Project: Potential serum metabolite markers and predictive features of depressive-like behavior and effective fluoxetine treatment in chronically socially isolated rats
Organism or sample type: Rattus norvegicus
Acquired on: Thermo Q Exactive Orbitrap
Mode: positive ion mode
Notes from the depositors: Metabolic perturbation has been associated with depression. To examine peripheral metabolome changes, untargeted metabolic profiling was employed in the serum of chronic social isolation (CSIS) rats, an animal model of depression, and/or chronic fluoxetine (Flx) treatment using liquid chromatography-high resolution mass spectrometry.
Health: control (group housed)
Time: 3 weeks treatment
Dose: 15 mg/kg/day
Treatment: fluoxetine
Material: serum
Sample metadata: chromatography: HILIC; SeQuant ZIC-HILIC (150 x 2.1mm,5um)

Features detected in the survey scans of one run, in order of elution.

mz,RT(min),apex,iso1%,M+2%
72.0807,10.47,5.5e5,-,-
86.0598,10.47,4.7e5,-,-
146.1171,10.47,1.8e5,-,-
195.1223,10.47,1.6e5,-,-
216.1223,10.47,1.2e5,-,-
204.1225,10.47,1.2e5,-,-
173.0780,10.47,1.1e5,-,-
166.0832,10.47,1.0e5,-,-
522.3540,10.47,1.0e5,24,-
302.1201,10.47,8.5e4,-,-
160.0753,10.47,6.8e4,-,-
96.0441,10.47,6.5e4,-,-
212.1486,10.47,6.0e4,-,-
222.1133,10.47,5.8e4,-,-
228.1952,10.47,4.9e4,-,-
67.0291,10.47,4.6e4,-,-
93.0446,10.47,4.4e4,-,-
328.3198,10.47,4.3e4,-,-
204.1337,10.47,4.3e4,-,-
222.0852,10.47,4.0e4,-,-
703.5712,10.47,4.0e4,-,-
100.0391,10.47,3.8e4,-,-
142.1102,10.47,3.7e4,-,-
125.0706,10.47,3.7e4,-,-
96.9216,10.47,3.6e4,-,-
217.1041,10.47,3.2e4,-,-
133.0632,10.47,3.1e4,-,-
242.1022,10.47,3.1e4,-,-
242.0753,10.47,3.1e4,-,-
189.1228,10.47,2.8e4,-,-
112.0866,10.47,2.6e4,-,-
259.0917,10.53,8.5e5,-,-
144.9818,10.53,5.9e5,-,-
280.1382,10.53,5.0e5,11,-
194.1171,10.53,3.2e5,-,-
231.1446,10.53,2.8e5,-,-
213.1227,10.53,8.8e4,-,-
181.0078,10.53,8.3e4,-,-
175.1074,10.53,8.2e4,-,-
151.0962,10.53,8.1e4,-,-
284.3302,10.53,5.7e4,-,-
168.1226,10.53,5.5e4,-,-
129.1019,10.53,5.4e4,-,-
141.9830,10.53,5.4e4,-,-
81.0420,10.53,5.0e4,-,-
88.0504,10.53,4.1e4,-,-
226.0116,10.53,4.0e4,-,-
267.1710,10.53,3.7e4,-,-
171.1374,10.53,3.7e4,-,-
222.0675,10.53,3.1e4,-,-
262.1278,10.58,8.0e5,-,-
208.0598,10.58,5.1e4,-,-
156.0419,10.64,1.2e6,-,-
146.0808,10.64,5.1e5,-,-
72.0807,10.64,4.5e5,-,-
69.0447,10.64,8.0e4,-,-
126.0546,10.64,5.3e4,-,-
166.0860,10.69,6.0e5,-,-
247.1281,10.69,5.2e5,-,-
162.1313,10.69,3.1e5,-,-
103.0387,10.75,1.4e6,-,-
102.0911,10.75,1.1e6,-,-
367.9903,10.75,4.7e5,-,-
139.1188,10.75,2.6e5,-,-
60.0805,10.75,2.2e5,-,-
85.0277,10.75,2.2e5,-,-
79.0415,10.75,1.3e5,-,-
100.1116,10.75,1.3e5,-,-
83.0538,10.75,1.1e5,-,-
83.0803,10.75,9.3e4,-,-
85.0258,10.75,7.0e4,-,-
73.0879,10.75,5.9e4,-,-
96.0572,10.75,5.4e4,-,-
162.1010,10.81,1.3e6,-,-
284.0287,10.81,7.3e5,-,-
162.1253,10.81,6.6e5,-,-
140.9946,10.81,6.0e5,-,-
162.0971,10.81,4.8e5,-,-
274.8725,10.81,4.1e5,-,-
144.0649,10.81,3.9e5,-,-
162.0930,10.81,3.8e5,-,-
112.8955,10.81,3.2e5,-,-
162.0560,10.81,2.7e5,-,-
80.9866,10.81,2.1e5,-,-
212.9555,10.81,1.8e5,-,-
114.8926,10.81,1.0e5,-,-
81.0469,10.81,8.4e4,-,-
83.0517,10.81,7.9e4,-,-
83.0575,10.86,5.0e5,-,-
182.0571,10.86,2.5e5,-,-
233.0781,10.86,2.1e5,-,-
106.9503,10.86,9.9e4,-,-
73.0840,10.86,2.9e4,-,-
157.0970,10.91,1.4e6,-,-
83.0580,10.91,5.0e5,-,-
267.1082,10.91,4.9e5,-,-
103.0864,10.91,2.2e5,-,-
96.0635,10.91,2.1e5,-,-
118.0690,10.91,1.7e5,-,-
196.0732,10.91,1.5e5,-,-
60.0809,10.91,1.1e5,-,-
158.0398,10.91,7.8e4,-,-
82.0416,10.91,7.5e4,-,-
131.1622,10.91,4.6e4,-,-
134.0810,10.97,3.1e5,-,-
152.0702,10.97,8.0e4,-,-
67.0291,10.97,5.2e4,-,-
182.9847,11.02,1.1e6,-,-
195.0526,11.02,9.1e5,-,-
141.1132,11.02,8.6e5,6,5
72.0807,11.02,4.8e5,-,-
197.0003,11.02,2.9e5,-,-
171.1488,11.02,2.4e5,-,-
224.0111,11.02,1.4e5,-,-
180.0212,11.02,1.1e5,-,-
139.9875,11.02,8.9e4,-,-
126.0542,11.02,6.9e4,-,-
215.1385,11.02,5.5e4,-,-
141.9580,11.02,4.3e4,-,-
236.0830,11.02,4.1e4,-,-
103.9550,11.02,4.0e4,-,-
144.9818,11.08,1.1e6,5,44
158.1172,11.08,8.0e5,9,-
130.1588,11.08,4.4e5,-,-
74.0599,11.08,3.0e5,-,-
185.9593,11.08,2.7e5,-,-
230.1514,11.08,1.1e5,-,-
278.1229,11.08,1.1e5,-,-
142.0859,11.08,9.6e4,-,-
88.1118,11.08,9.6e4,-,-
275.1592,11.08,9.5e4,-,-
151.0962,11.08,8.6e4,-,-
240.1052,11.08,8.6e4,-,-
208.0599,11.08,6.3e4,-,-
142.1226,11.08,5.8e4,-,-
181.0142,11.08,5.5e4,-,-
133.0605,11.08,4.5e4,-,-
380.2551,11.08,4.5e4,-,-
204.1225,11.08,4.0e4,-,-
64.0158,11.13,9.4e5,-,-
171.0759,11.13,8.0e5,-,-
198.0868,11.13,8.0e5,-,-
148.0964,11.13,6.1e5,-,-
130.0495,11.13,2.6e5,-,-
173.0917,11.13,2.6e5,-,-
138.0544,11.13,2.0e5,-,-
442.1694,11.13,1.9e5,-,-
102.1275,11.13,1.8e5,-,-
189.0996,11.13,1.2e5,-,-
124.0887,11.13,8.6e4,-,-
238.0862,11.13,7.0e4,-,-
107.0602,11.13,4.7e4,-,-
111.0914,11.13,4.5e4,-,-
212.1487,11.13,3.7e4,-,-
163.9773,11.19,6.5e5,-,-
161.0916,11.19,5.7e5,-,-
114.0547,11.19,5.6e5,-,-
398.0320,11.19,5.4e5,-,-
523.0460,11.19,4.0e5,-,-
242.1572,11.19,2.8e5,-,-
273.0176,11.19,2.7e5,-,-
68.0495,11.19,2.4e5,-,-
195.1222,11.19,2.0e5,-,-
133.0623,11.19,1.5e5,-,-
149.9993,11.19,1.2e5,-,-
227.1377,11.19,1.1e5,-,-
118.0689,11.19,1.0e5,-,-
233.1127,11.19,8.6e4,-,-
96.0441,11.19,7.8e4,-,-
344.1326,11.19,7.3e4,-,-
122.0962,11.19,7.3e4,-,-
328.3199,11.19,6.5e4,-,-
82.0524,11.19,5.2e4,-,-
192.1013,11.19,4.9e4,-,-
245.0794,11.25,1.0e6,-,-
162.0757,11.25,7.4e5,-,-
217.1178,11.25,6.4e5,-,-
393.1677,11.25,2.0e5,-,-
129.1020,11.25,1.6e5,-,-
188.0919,11.25,9.7e4,-,-
115.0865,11.25,3.7e4,-,-
131.0812,11.30,1.3e6,-,-
114.0660,11.30,1.2e6,-,-
213.1227,11.30,1.1e6,7,-
78.0670,11.30,6.3e5,-,-
61.0398,11.30,5.7e5,-,-
496.3384,11.30,5.7e5,28,-
121.0624,11.30,5.1e5,-,-
146.0808,11.30,4.4e5,-,-
84.0442,11.30,4.3e5,-,-
524.3693,11.30,3.1e5,-,-
112.0755,11.30,3.1e5,-,-
520.3382,11.30,2.9e5,-,-
98.0598,11.30,1.8e5,-,-
97.0758,11.30,1.7e5,-,-
758.5671,11.30,1.6e5,-,-
66.0338,11.30,1.4e5,-,-
522.3540,11.30,1.4e5,-,-
178.0858,11.30,1.4e5,-,-
544.3382,11.30,1.3e5,-,-
